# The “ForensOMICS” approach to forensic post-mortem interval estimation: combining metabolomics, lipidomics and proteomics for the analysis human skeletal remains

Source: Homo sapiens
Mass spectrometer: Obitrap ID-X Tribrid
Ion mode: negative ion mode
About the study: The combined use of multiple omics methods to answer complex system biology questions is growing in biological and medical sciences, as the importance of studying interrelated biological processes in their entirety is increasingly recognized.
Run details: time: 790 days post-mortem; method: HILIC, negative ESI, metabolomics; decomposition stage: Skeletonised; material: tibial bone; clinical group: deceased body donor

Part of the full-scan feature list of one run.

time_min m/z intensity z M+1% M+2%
2.03 526.089 2.7e4 - - -
2.03 1009.723 2.6e4 - - -
2.03 751.286 2.5e4 - - -
2.04 463.093 1.1e5 1 45 30
2.04 602.086 8.8e4 - - -
2.04 687.476 6.7e4 - - -
2.04 417.208 4.7e4 - - -
2.04 524.079 4.3e4 - - -
2.04 599.291 4.3e4 - - -
2.04 600.397 4.2e4 - - -
2.04 748.622 3.6e4 - - -
2.04 465.054 7.4e4 1 45 -
2.04 525.377 4.4e4 - - -
2.04 526.355 4.4e4 - - -
2.04 519.193 3.8e4 - - -
2.04 499.070 3.0e4 - - -
2.04 701.555 2.6e4 - - -
2.04 450.042 2.4e4 - - -
2.05 637.483 1.3e5 - - -
2.05 581.047 1.2e5 - - -
2.05 556.347 1.2e5 - - -
2.05 781.456 1.1e5 1 26 -
2.05 431.030 1.0e5 - - -
2.05 641.476 9.9e4 - - -
2.05 510.983 9.7e4 - - -
2.05 651.503 9.6e4 - - -
2.05 582.048 8.2e4 1 58 -
2.05 509.176 7.3e4 - - -
2.05 604.980 7.3e4 - - -
2.05 893.453 7.0e4 1 45 -
2.05 511.097 6.5e4 - - -
2.05 427.200 5.4e4 - - -
2.05 673.309 4.8e4 - - -
2.05 603.500 4.8e4 - - -
2.05 761.577 4.8e4 - - -
2.05 615.351 4.7e4 - - -
2.05 604.085 4.7e4 - - -
2.05 832.424 4.6e4 - - -
2.05 566.994 4.6e4 - - -
2.05 743.602 4.6e4 - - -
2.05 774.466 4.5e4 - - -
2.05 610.999 4.3e4 - - -
2.05 617.475 4.3e4 - - -
2.05 603.008 4.2e4 - - -
2.05 735.447 4.1e4 - - -
2.05 849.482 4.1e4 - - -
2.05 592.987 3.9e4 - - -
2.05 1086.685 3.9e4 - - -
2.05 613.334 3.9e4 - - -
2.05 623.449 3.8e4 - - -
2.05 682.998 3.6e4 - - -
2.05 498.205 3.5e4 - - -
2.05 397.330 3.4e4 - - -
2.05 780.520 3.3e4 - - -
2.05 487.305 3.3e4 - - -
2.05 495.366 3.2e4 - - -
2.05 506.049 3.1e4 - - -
2.05 681.510 2.6e4 - - -
2.05 360.217 2.4e4 - - -
2.06 353.214 1.2e5 1 36 -
2.06 632.000 9.7e4 - - -
2.06 524.998 9.6e4 - - -
2.06 469.282 7.7e4 - - -
2.06 469.351 7.3e4 1 33 -
2.06 805.554 5.9e4 - - -
2.06 463.288 5.6e4 - - -
2.06 487.194 4.8e4 - - -
2.06 851.259 4.4e4 - - -
2.06 599.355 3.7e4 - - -
2.06 815.438 3.3e4 - - -
2.06 682.465 3.1e4 - - -
2.06 397.188 3.0e4 - - -
2.06 688.480 3.0e4 - - -
2.06 765.589 3.0e4 - - -
2.06 553.034 2.4e4 - - -
2.07 451.206 8.3e4 - - -
2.07 673.578 7.0e4 1 57 -
2.07 513.307 6.1e4 - - -
2.07 728.986 5.2e4 - - -
2.07 656.066 4.8e4 - - -
2.07 494.151 3.6e4 - - -
2.07 770.493 3.4e4 - - -
2.07 379.241 3.3e4 - - -
2.07 771.530 3.0e4 - - -
2.07 411.251 2.8e4 - - -
2.07 586.445 2.8e4 - - -
2.07 398.169 2.8e4 - - -
2.08 383.219 1.3e5 - - -
2.08 417.299 1.1e5 - - -
2.08 385.309 8.6e4 1 35 -
2.08 553.125 8.1e4 1 56 -
2.08 493.191 5.8e4 - - -
2.08 828.521 5.5e4 - - -
2.08 705.466 5.2e4 - - -
2.08 798.571 5.1e4 - - -
2.08 764.440 5.0e4 - - -
2.08 387.217 4.5e4 - - -
2.08 486.313 4.1e4 - - -
2.08 406.256 4.0e4 - - -
2.08 938.739 3.8e4 - - -
2.08 1173.744 3.5e4 - - -
2.08 658.331 3.5e4 - - -
2.08 1003.706 3.1e4 - - -
2.08 397.087 2.4e4 - - -
2.09 527.342 1.1e5 - - -
2.09 452.222 8.4e4 - - -
2.09 359.213 8.0e4 - - -
2.09 657.528 7.3e4 1 45 -
2.09 481.222 6.8e4 - - -
2.09 838.477 6.6e4 - - -
2.09 579.008 5.8e4 - - -
2.09 445.147 5.3e4 - - -
2.09 418.303 5.3e4 - - -
2.09 831.423 5.2e4 - - -
2.09 919.484 4.8e4 1 92 -
2.09 397.234 4.8e4 - - -
2.09 563.319 4.2e4 - - -
2.09 625.519 4.1e4 - - -
2.09 507.330 3.9e4 - - -
2.09 1006.726 3.6e4 - - -
2.09 426.207 2.3e4 - - -
2.10 841.468 9.8e4 1 51 61
2.10 362.253 8.2e4 - - -
2.10 630.519 6.1e4 - - -
2.10 368.278 6.0e4 - - -
2.10 419.205 5.4e4 - - -
2.10 747.451 5.1e4 - - -
2.10 1063.701 4.9e4 - - -
2.10 806.556 4.8e4 - - -
2.10 384.274 4.3e4 - - -
2.10 583.214 3.5e4 - - -
2.10 823.595 3.1e4 - - -
2.10 659.562 2.8e4 - - -
2.11 763.435 1.2e5 - - -
2.11 445.294 1.1e5 1 27 -
2.11 363.219 9.2e4 - - -
2.11 397.167 9.2e4 - - -
2.11 1105.757 8.4e4 1 99 -
2.11 675.557 8.3e4 - - -
2.11 912.656 8.0e4 - - -
2.11 818.493 7.4e4 - - -
2.11 419.217 7.2e4 - - -
2.11 466.298 7.0e4 - - -
2.11 937.736 6.8e4 - - -
2.11 713.472 6.7e4 - - -
2.11 570.450 6.3e4 1 35 -
2.11 449.041 6.3e4 - - -
2.11 590.338 6.0e4 - - -
2.11 647.523 5.8e4 - - -
2.11 784.508 5.5e4 1 59 -
2.11 493.307 5.5e4 - - -
2.11 449.326 5.4e4 - - -
2.11 660.399 5.1e4 - - -
2.11 608.290 4.8e4 - - -
2.11 652.507 4.2e4 - - -
2.11 557.263 4.1e4 - - -
2.11 871.612 3.9e4 - - -
2.11 423.265 3.7e4 - - -
2.11 543.334 3.6e4 - - -
2.11 483.367 3.5e4 - - -
2.11 634.343 3.5e4 - - -
2.11 749.448 3.4e4 - - -
2.11 520.210 3.3e4 - - -
2.11 499.231 3.2e4 - - -
2.11 1141.696 3.2e4 - - -
2.11 783.466 3.1e4 - - -
2.11 510.304 2.9e4 - - -
2.11 443.147 2.7e4 - - -
2.11 705.424 2.5e4 - - -
2.11 377.235 2.5e4 - - -
2.12 794.537 1.2e5 1 64 -
2.12 1079.726 8.6e4 1 67 -
2.12 751.462 8.3e4 1 51 -
2.12 893.507 7.9e4 1 53 -
2.12 827.607 7.1e4 - - -
2.12 1005.722 6.7e4 - - -
2.12 358.220 6.7e4 - - -
2.12 1143.733 6.6e4 - - -
2.12 573.347 5.9e4 - - -
2.12 441.188 5.8e4 - - -
2.12 509.331 5.7e4 - - -
2.12 706.479 5.5e4 - - -
2.12 819.449 5.4e4 - - -
2.12 571.044 5.0e4 1 43 -
2.12 703.444 5.0e4 - - -
2.12 433.294 4.8e4 - - -
2.12 659.527 4.7e4 1 58 -
2.12 1085.682 4.6e4 - - -
2.12 438.287 4.1e4 - - -
2.12 505.332 4.0e4 - - -
2.12 411.269 4.0e4 - - -
2.12 527.287 3.9e4 - - -
2.12 1147.713 3.8e4 1 54 -
2.12 723.531 3.8e4 - - -
2.12 528.346 3.5e4 - - -
2.12 480.106 3.4e4 - - -
2.12 811.524 3.4e4 - - -
2.12 432.031 3.2e4 - - -
2.12 415.283 3.1e4 - - -
2.12 807.500 3.0e4 - - -
2.12 642.480 2.9e4 - - -
2.12 671.098 2.9e4 - - -
2.12 499.147 2.9e4 - - -
2.12 496.047 2.8e4 - - -
2.12 839.481 2.5e4 - - -
2.12 1153.669 2.3e4 - - -
2.13 863.497 1.3e5 1 48 -
2.13 477.357 8.4e4 1 35 -
2.13 353.268 4.3e4 - - -
2.13 1073.710 4.2e4 1 56 -
2.13 585.508 4.1e4 - - -
2.13 381.169 3.7e4 - - -
2.13 887.436 3.7e4 - - -
2.13 631.010 3.6e4 - - -
2.13 817.493 3.6e4 - - -
2.13 799.574 3.3e4 - - -
2.13 357.299 3.2e4 - - -
2.13 422.111 3.1e4 - - -
2.13 650.087 2.5e4 - - -
2.13 409.293 2.4e4 - - -
2.13 479.335 2.3e4 - - -
2.14 497.202 1.2e5 - - -
2.14 355.284 7.7e4 - - -
2.14 889.474 7.1e4 - - -
2.14 870.610 6.2e4 - - -
2.14 913.659 5.5e4 1 58 -
2.14 557.350 5.3e4 - - -
2.14 595.099 5.2e4 - - -
2.14 705.573 5.2e4 - - -
2.14 827.447 4.4e4 - - -
2.14 417.284 4.2e4 - - -
2.14 676.560 3.4e4 - - -
2.15 425.203 1.1e5 - - -
2.15 723.466 1.0e5 1 43 -
2.15 495.047 8.4e4 - - -
2.15 479.106 6.7e4 - - -
2.15 651.083 3.6e4 - - -
2.15 853.467 3.1e4 - - -
2.15 487.203 3.0e4 - - -
2.15 555.012 2.9e4 - - -
2.15 431.315 2.5e4 - - -
2.16 565.189 8.7e4 - - -
2.16 704.420 5.8e4 - - -
2.16 649.086 4.9e4 - - -
2.16 680.017 4.4e4 - - -
2.16 765.434 3.2e4 - - -
2.16 899.411 2.5e4 - - -
2.17 633.176 7.5e4 - - -
2.17 415.316 6.3e4 - - -
2.17 935.261 5.7e4 - - -
2.17 387.095 5.1e4 - - -
2.17 769.151 3.4e4 - - -
2.17 597.019 2.6e4 - - -
2.17 673.308 2.5e4 - - -
2.18 639.194 1.0e5 1 26 -
2.18 465.320 7.3e4 - - -
2.18 573.088 6.4e4 1 48 61
2.18 433.100 5.1e4 - - -
2.18 577.163 4.9e4 - - -
2.18 651.472 4.0e4 1 53 -
2.18 714.472 3.8e4 - - -
2.18 561.177 3.7e4 - - -
2.18 601.108 3.7e4 - - -
2.18 837.140 3.3e4 - - -
2.18 416.336 2.9e4 - - -
2.18 463.305 2.8e4 - - -
2.18 359.082 2.6e4 - - -
2.18 629.165 2.5e4 - - -
2.19 676.105 9.0e4 1 69 46
2.19 707.181 7.7e4 1 21 -
2.19 773.092 7.5e4 1 70 58
2.19 537.112 7.2e4 1 36 35
2.19 655.066 7.0e4 - - -
2.19 727.102 5.6e4 1 56 -
2.19 775.168 4.7e4 - - -
2.19 701.164 4.2e4 - - -
2.19 479.281 3.9e4 - - -
2.19 748.988 2.8e4 - - -
2.19 697.152 2.7e4 - - -
2.19 425.361 2.6e4 - - -
2.19 843.155 2.6e4 - - -
2.19 670.972 2.5e4 - - -
2.19 698.126 2.3e4 - - -
2.20 447.310 8.3e4 1 27 -
2.20 697.991 5.7e4 - - -
2.20 794.978 5.0e4 1 50 -
2.20 479.015 4.7e4 1 37 -
2.20 657.064 4.7e4 - - -
2.20 645.151 3.4e4 - - -
2.20 602.105 2.6e4 - - -
2.20 414.320 2.3e4 - - -
2.21 600.107 7.8e4 - - -
2.21 649.011 5.9e4 - - -
2.21 717.419 3.4e4 - - -
2.21 669.399 3.4e4 - - -
2.21 734.410 3.1e4 - - -
2.21 651.105 3.0e4 - - -
2.21 671.413 2.7e4 - - -
2.22 395.242 5.1e4 - - -
2.22 707.390 3.6e4 - - -
2.22 352.284 3.5e4 - - -
2.22 740.976 3.3e4 - - -
2.22 375.165 2.9e4 - - -
2.22 443.299 2.6e4 - - -
2.23 666.982 7.1e4 - - -
2.23 786.981 2.6e4 - - -
2.24 394.294 1.3e5 1 25 -
2.25 747.987 3.8e4 - - -
2.25 712.987 3.3e4 - - -
2.25 521.385 3.2e4 - - -
2.25 844.973 3.2e4 - - -
2.25 624.990 2.8e4 - - -
2.25 704.974 2.6e4 - - -
2.25 402.299 2.6e4 - - -
2.26 627.143 6.8e4 1 49 34
2.26 718.436 3.9e4 1 51 -
2.26 517.298 3.7e4 - - -
2.26 724.809 2.4e4 - - -
2.27 680.438 5.4e4 - - -
2.27 469.911 3.0e4 - - -
2.28 559.344 9.3e4 - - -
2.28 421.297 6.8e4 1 30 -
2.28 537.414 4.1e4 1 42 -
2.28 644.134 3.5e4 - - -
2.28 699.007 3.4e4 - - -
2.28 731.329 3.2e4 1 40 -
2.28 463.075 2.8e4 - - -
2.28 727.387 2.4e4 - - -
2.29 445.258 8.7e4 - - -
2.29 668.384 7.3e4 - - -
2.29 412.121 5.1e4 - - -
2.29 723.105 4.0e4 - - -
2.29 497.271 3.0e4 - - -
2.29 727.440 2.8e4 - - -
2.29 460.305 1.2e5 1 19 -
2.29 687.128 7.6e4 - - -
2.29 509.333 5.8e4 1 30 -
2.29 370.294 4.9e4 1 31 -
2.29 773.445 4.0e4 1 34 -
2.29 724.105 3.2e4 - - -
2.29 475.341 3.0e4 - - -
2.29 725.425 2.8e4 - - -
2.29 725.103 2.5e4 1 64 -
2.29 665.352 2.3e4 - - -
2.30 689.127 4.2e4 1 57 -
2.32 688.129 5.3e4 - - -
2.32 366.300 2.7e4 - - -
2.32 764.999 2.6e4 - - -
2.32 491.340 2.4e4 - - -
2.33 605.440 5.4e4 1 44 -
2.33 380.315 4.3e4 - - -
2.33 529.278 3.4e4 - - -
2.33 377.243 3.0e4 - - -
2.33 598.394 2.5e4 - - -
2.33 501.378 2.3e4 - - -
2.33 655.441 2.3e4 - - -
2.34 477.359 9.9e4 1 34 -
2.34 780.994 3.8e4 - - -
2.34 353.304 3.6e4 - - -
2.35 497.091 1.0e5 1 27 49
2.35 771.112 4.7e4 1 78 -
2.35 611.130 3.2e4 1 42 46
2.35 718.853 2.9e4 - - -
2.35 576.861 2.8e4 - - -
2.35 696.146 2.3e4 - - -
2.36 647.107 8.4e4 1 55 75
2.36 391.250 3.8e4 - - -
2.36 525.323 3.2e4 - - -
2.38 674.126 1.1e5 1 55 50
2.38 457.315 5.2e4 1 43 -
2.38 725.123 4.6e4 1 60 -
2.38 463.341 3.0e4 - - -
2.38 535.383 2.7e4 - - -
2.38 651.104 2.5e4 - - -
2.39 740.434 4.2e4 - - -
2.40 659.135 8.2e4 1 43 -
2.40 669.455 7.5e4 1 52 -
2.40 769.411 5.7e4 1 40 -
2.40 847.110 5.5e4 1 75 80
2.40 801.120 5.3e4 1 54 35
2.40 1049.002 4.4e4 - - -
2.40 354.029 2.5e4 - - -
2.41 815.401 7.0e4 1 61 -
2.41 394.330 4.2e4 - - -
2.41 506.331 3.5e4 - - -
2.42 750.123 5.3e4 1 68 61
2.42 445.219 2.3e4 - - -
2.43 448.062 1.1e5 - - -
2.43 379.320 6.9e4 - - -
2.43 449.060 6.1e4 1 40 -
2.43 547.359 5.9e4 1 42 -
2.43 650.865 4.5e4 - - -
2.43 656.823 4.5e4 - - -
2.43 619.404 4.0e4 - - -
2.43 398.325 3.2e4 - - -
2.43 540.329 3.0e4 - - -
2.44 453.356 1.1e5 1 40 -
2.44 495.066 5.2e4 - - -
2.44 443.347 5.0e4 - - -
2.44 433.100 4.2e4 1 34 -
